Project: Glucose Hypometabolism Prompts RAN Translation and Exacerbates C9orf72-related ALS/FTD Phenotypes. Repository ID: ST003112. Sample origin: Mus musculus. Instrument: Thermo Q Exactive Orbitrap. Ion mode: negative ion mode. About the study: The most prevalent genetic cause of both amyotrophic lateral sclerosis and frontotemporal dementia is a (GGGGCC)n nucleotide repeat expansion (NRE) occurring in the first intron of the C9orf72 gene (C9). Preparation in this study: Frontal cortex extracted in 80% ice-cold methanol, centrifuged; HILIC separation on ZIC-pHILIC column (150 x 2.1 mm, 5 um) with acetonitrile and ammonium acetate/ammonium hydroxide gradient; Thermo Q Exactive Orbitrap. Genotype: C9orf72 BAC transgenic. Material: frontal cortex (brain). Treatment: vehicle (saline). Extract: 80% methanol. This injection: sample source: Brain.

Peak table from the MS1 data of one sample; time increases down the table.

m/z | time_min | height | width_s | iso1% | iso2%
116.934 | 0.13 | 3.3e4 | 5 | - | -
127.004 | 0.27 | 5.8e4 | 31 | - | -
128.030 | 0.27 | 2.5e4 | 25 | - | -
135.031 | 0.38 | 2.8e4 | 19 | - | -
119.030 | 0.45 | 2.0e4 | 15 | - | -
125.900 | 0.50 | 2.3e4 | 31 | - | -
128.030 | 0.52 | 2.3e4 | 29 | - | -
119.030 | 0.52 | 2.1e4 | 25 | - | -
105.019 | 0.68 | 7.9e4 | 7 | - | -
127.004 | 0.70 | 5.2e4 | 11 | - | -
125.900 | 0.73 | 2.6e4 | 21 | - | -
128.040 | 0.75 | 2.7e4 | 166 | - | -
135.031 | 0.77 | 3.1e4 | 12 | - | -
105.019 | 0.84 | 8.0e4 | 18 | - | -
119.030 | 0.84 | 2.3e4 | 51 | - | -
127.004 | 0.93 | 5.1e4 | 23 | - | -
135.031 | 0.95 | 2.7e4 | 10 | - | -
128.030 | 0.95 | 2.0e4 | 34 | - | -
125.900 | 1.00 | 2.4e4 | 11 | - | -
135.031 | 1.07 | 2.9e4 | 19 | - | -
125.900 | 1.21 | 2.6e4 | 12 | - | -
128.030 | 1.23 | 2.1e4 | 30 | - | -
127.004 | 1.30 | 5.2e4 | 19 | - | -
125.900 | 1.30 | 2.7e4 | 25 | - | -
105.019 | 1.37 | 8.1e4 | 19 | - | -
128.030 | 1.43 | 2.3e4 | 11 | - | -
135.031 | 1.46 | 3.3e4 | 22 | - | -
128.030 | 1.55 | 2.3e4 | 25 | - | -
127.003 | 1.62 | 4.7e4 | 11 | - | -
125.900 | 1.80 | 2.7e4 | 30 | - | -
127.004 | 1.84 | 5.3e4 | 26 | - | -
167.836 | 1.84 | 2.3e4 | 29 | - | -
313.078 | 1.86 | 7.1e4 | 15 | - | -
631.275 | 1.86 | 2.9e4 | 14 | 36 | -
119.030 | 1.86 | 2.5e4 | 38 | - | -
128.030 | 1.86 | 2.2e4 | 27 | - | -
122.025 | 1.89 | 1.8e5 | 416 | - | -
165.041 | 1.89 | 1.1e5 | 14 | - | -
169.834 | 1.89 | 2.6e4 | 29 | - | -
434.265 | 1.91 | 1.4e5 | 15 | 26 | -
374.244 | 1.91 | 1.0e5 | 15 | 24 | -
239.140 | 1.91 | 4.5e4 | 31 | - | -
376.968 | 1.93 | 1.3e5 | 11 | 11 | -
329.047 | 1.93 | 3.6e4 | 13 | - | -
389.067 | 1.93 | 2.4e4 | 14 | - | -
250.976 | 1.95 | 4.5e4 | 10 | - | -
445.199 | 1.95 | 3.6e4 | 14 | 25 | -
146.966 | 1.95 | 3.0e4 | 24 | - | -
135.031 | 1.97 | 4.4e4 | 132 | - | -
223.028 | 1.97 | 2.8e4 | 24 | - | -
533.239 | 1.97 | 2.7e4 | 15 | - | -
235.170 | 1.97 | 2.6e4 | 20 | - | -
239.059 | 1.99 | 1.5e5 | 22 | - | -
119.030 | 1.99 | 2.4e4 | 24 | - | -
125.900 | 2.01 | 3.0e4 | 11 | - | -
240.058 | 2.01 | 2.0e4 | 18 | - | -
369.980 | 2.03 | 6.3e4 | 9 | - | -
301.111 | 2.03 | 5.2e4 | 9 | - | -
211.134 | 2.03 | 3.7e4 | 20 | - | -
365.033 | 2.06 | 7.6e4 | 10 | 18 | -
223.134 | 2.08 | 2.6e4 | 17 | - | -
191.108 | 2.10 | 4.2e4 | 14 | - | -
253.144 | 2.10 | 2.5e4 | 15 | - | -
251.096 | 2.10 | 2.1e4 | 8 | - | -
195.139 | 2.12 | 4.3e4 | 10 | - | -
367.233 | 2.12 | 2.1e4 | 11 | - | -
128.030 | 2.12 | 2.1e4 | 36 | - | -
274.979 | 2.14 | 9.1e4 | 6 | - | -
233.046 | 2.16 | 1.7e5 | 9 | - | -
225.062 | 2.16 | 5.3e4 | 13 | - | -
309.170 | 2.16 | 2.1e4 | 14 | - | -
236.096 | 2.18 | 7.0e4 | 9 | - | -
257.176 | 2.18 | 4.8e4 | 23 | 18 | -
383.228 | 2.18 | 2.7e4 | 10 | - | -
297.147 | 2.20 | 1.2e5 | 10 | 15 | -
127.003 | 2.20 | 5.1e4 | 10 | - | -
362.291 | 2.20 | 4.5e4 | 17 | - | -
119.039 | 2.20 | 3.0e4 | 159 | - | -
166.018 | 2.23 | 4.9e4 | 8 | - | -
193.087 | 2.23 | 2.8e4 | 17 | - | -
279.196 | 2.23 | 2.0e4 | 12 | - | -
241.144 | 2.23 | 2.0e4 | 34 | - | -
125.900 | 2.25 | 2.8e4 | 8 | - | -
269.139 | 2.25 | 2.6e4 | 19 | - | -
201.149 | 2.29 | 6.9e4 | 10 | - | -
244.137 | 2.29 | 3.4e4 | 10 | - | -
231.160 | 2.29 | 3.3e4 | 13 | - | -
276.931 | 2.29 | 2.8e4 | 48 | - | -
197.082 | 2.31 | 2.3e4 | 13 | - | -
255.010 | 2.35 | 2.1e4 | 5 | - | -
187.134 | 2.38 | 7.3e4 | 12 | - | -
128.030 | 2.38 | 2.1e4 | 34 | - | -
114.936 | 2.40 | 9.1e4 | 14 | - | -
340.924 | 2.40 | 4.1e4 | 48 | - | -
162.982 | 2.42 | 6.3e4 | 9 | - | -
125.900 | 2.42 | 2.8e4 | 9 | - | -
213.149 | 2.42 | 2.6e4 | 22 | - | -
118.992 | 2.42 | 2.1e4 | 8 | - | -
215.129 | 2.44 | 4.6e4 | 10 | - | -
351.217 | 2.46 | 2.1e5 | 16 | 21 | -
349.002 | 2.46 | 1.7e5 | 12 | 16 | -
227.041 | 2.46 | 6.5e4 | 8 | - | -
333.207 | 2.46 | 3.9e4 | 13 | 28 | -
119.030 | 2.46 | 2.7e4 | 26 | - | -
229.144 | 2.48 | 3.7e4 | 20 | - | -
217.144 | 2.48 | 3.3e4 | 16 | - | -
125.900 | 2.48 | 2.7e4 | 5 | - | -
199.134 | 2.51 | 6.8e4 | 16 | - | -
173.118 | 2.53 | 1.3e5 | 9 | 11 | -
144.045 | 2.53 | 5.9e4 | 11 | - | -
148.061 | 2.55 | 5.2e4 | 9 | - | -
363.018 | 2.55 | 4.3e4 | 13 | - | -
105.960 | 2.57 | 2.8e4 | 9 | - | -
112.015 | 2.57 | 2.3e4 | 34 | - | -
118.918 | 2.62 | 1.6e5 | 39 | - | -
329.190 | 2.62 | 5.2e4 | 13 | - | -
125.900 | 2.62 | 2.5e4 | 7 | - | -
122.033 | 2.64 | 3.4e4 | 18 | - | -
132.057 | 2.64 | 3.2e4 | 12 | - | -
221.082 | 2.64 | 3.2e4 | 9 | - | -
333.007 | 2.66 | 2.3e5 | 12 | 17 | -
230.997 | 2.66 | 5.0e4 | 9 | - | -
201.113 | 2.66 | 4.9e4 | 13 | - | -
177.092 | 2.66 | 4.2e4 | 13 | - | -
246.981 | 2.66 | 4.2e4 | 44 | - | -
203.129 | 2.66 | 2.5e4 | 9 | - | -
204.970 | 2.68 | 4.6e4 | 47 | - | -
122.061 | 2.68 | 2.5e4 | 22 | - | -
496.273 | 2.70 | 2.4e4 | 28 | - | -
283.130 | 2.73 | 2.2e4 | 11 | - | -
498.289 | 2.77 | 2.1e5 | 17 | 33 | -
200.986 | 2.77 | 1.1e5 | 8 | - | -
277.122 | 2.77 | 6.5e4 | 13 | - | -
187.007 | 2.77 | 4.7e4 | 8 | - | -
213.026 | 2.79 | 7.9e4 | 9 | - | -
239.032 | 2.79 | 7.8e4 | 8 | - | -
235.064 | 2.81 | 4.1e4 | 10 | - | -
214.145 | 2.81 | 3.3e4 | 13 | - | -
125.900 | 2.81 | 3.1e4 | 18 | - | -
242.013 | 2.84 | 5.1e4 | 8 | - | -
163.076 | 2.84 | 4.0e4 | 8 | - | -
353.233 | 2.86 | 1.8e5 | 8 | 27 | -
114.936 | 2.86 | 9.1e4 | 17 | - | -
237.080 | 2.86 | 6.4e4 | 12 | - | -
303.138 | 2.86 | 6.2e4 | 6 | - | -
339.114 | 2.86 | 5.6e4 | 5 | - | -
241.073 | 2.86 | 5.4e4 | 13 | - | -
678.290 | 2.86 | 5.3e4 | 16 | - | -
329.233 | 2.86 | 4.7e4 | 12 | - | -
185.118 | 2.86 | 4.6e4 | 25 | - | -
374.175 | 2.86 | 4.2e4 | 6 | - | -
201.149 | 2.86 | 3.7e4 | 6 | - | -
168.103 | 2.86 | 3.6e4 | 5 | - | -
596.287 | 2.88 | 3.0e5 | 11 | 35 | -
375.184 | 2.88 | 2.2e5 | 9 | 20 | -
369.228 | 2.88 | 1.5e5 | 9 | 21 | -
159.102 | 2.88 | 1.2e5 | 14 | - | -
510.253 | 2.88 | 9.8e4 | 7 | 33 | -
128.573 | 2.88 | 9.1e4 | 9 | - | -
129.092 | 2.88 | 8.9e4 | 9 | - | -
243.171 | 2.88 | 6.7e4 | 5 | - | -
513.976 | 2.88 | 6.4e4 | 10 | - | -
540.281 | 2.88 | 6.3e4 | 9 | 35 | -
189.113 | 2.88 | 5.5e4 | 6 | - | -
410.152 | 2.88 | 4.8e4 | 5 | - | -
612.261 | 2.88 | 4.5e4 | 11 | - | -
409.190 | 2.88 | 4.3e4 | 6 | - | -
514.602 | 2.88 | 3.8e4 | 9 | - | -
572.242 | 2.88 | 3.6e4 | 11 | - | -
313.099 | 2.88 | 3.3e4 | 6 | - | -
618.270 | 2.88 | 3.2e4 | 16 | - | -
144.992 | 2.88 | 3.1e4 | 6 | - | -
528.264 | 2.88 | 3.0e4 | 13 | - | -
725.371 | 2.88 | 2.8e4 | 10 | - | -
558.290 | 2.88 | 2.7e4 | 9 | - | -
514.580 | 2.88 | 2.6e4 | 9 | - | -
211.097 | 2.88 | 2.4e4 | 27 | - | -
227.092 | 2.88 | 2.0e4 | 23 | - | -
321.094 | 2.90 | 1.6e5 | 6 | - | -
536.266 | 2.90 | 1.3e5 | 13 | 30 | -
269.114 | 2.90 | 1.0e5 | 5 | - | -
357.071 | 2.90 | 6.9e4 | 6 | - | -
187.097 | 2.90 | 6.8e4 | 28 | - | -
391.179 | 2.90 | 5.9e4 | 7 | - | -
183.102 | 2.90 | 4.3e4 | 10 | - | -
580.256 | 2.90 | 4.0e4 | 9 | - | -
309.182 | 2.90 | 2.8e4 | 6 | - | -
227.129 | 2.90 | 2.2e4 | 15 | - | -
672.273 | 2.90 | 2.1e4 | 11 | - | -
237.124 | 2.92 | 1.4e5 | 10 | 12 | -
145.087 | 2.92 | 1.3e5 | 9 | - | -
407.174 | 2.92 | 1.0e5 | 9 | 25 | -
105.019 | 2.92 | 9.5e4 | 127 | - | -
514.232 | 2.92 | 5.0e4 | 11 | 37 | -
423.169 | 2.92 | 4.7e4 | 7 | - | -
228.160 | 2.92 | 4.3e4 | 6 | - | -
175.097 | 2.92 | 3.8e4 | 10 | - | -
212.129 | 2.92 | 2.8e4 | 8 | - | -
599.262 | 2.92 | 2.4e4 | 11 | - | -
169.834 | 2.92 | 2.2e4 | 14 | - | -
